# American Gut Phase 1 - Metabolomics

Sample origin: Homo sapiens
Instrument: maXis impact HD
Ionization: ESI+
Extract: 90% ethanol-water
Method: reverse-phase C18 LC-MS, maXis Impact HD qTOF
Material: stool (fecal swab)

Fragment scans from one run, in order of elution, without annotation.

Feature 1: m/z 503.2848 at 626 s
strong (>30%): 503.282
medium (5-30%): 501.505 500.408 457.281 416.242 411.271 229.137 208.200
weak (<5%): 399.233 85.094

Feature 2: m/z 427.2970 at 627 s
strong (>30%): 425.206 408.461 387.874 364.351 290.990 258.890 256.943 252.112 187.118 90.975

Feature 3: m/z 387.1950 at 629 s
strong (>30%): 387.199
medium (5-30%): 385.260 385.225 133.085
weak (<5%): 371.234 329.129 218.919 175.040 169.071 167.008

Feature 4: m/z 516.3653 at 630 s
strong (>30%): 516.359
medium (5-30%): 514.509 427.264 294.306 167.893 148.038 122.065 98.985 84.044 80.049

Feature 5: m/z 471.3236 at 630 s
strong (>30%): 469.319 468.803 468.279 447.198 430.990 423.332 226.896 159.116 156.023 123.043

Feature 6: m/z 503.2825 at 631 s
strong (>30%): 503.284
medium (5-30%): 501.522 501.343 464.393 458.285 353.228
weak (<5%): 459.297 418.993 234.230 109.028

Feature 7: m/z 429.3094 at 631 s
strong (>30%): 427.302
medium (5-30%): 410.349 196.039 185.009 171.005 165.089 163.147 113.076 98.985 90.976
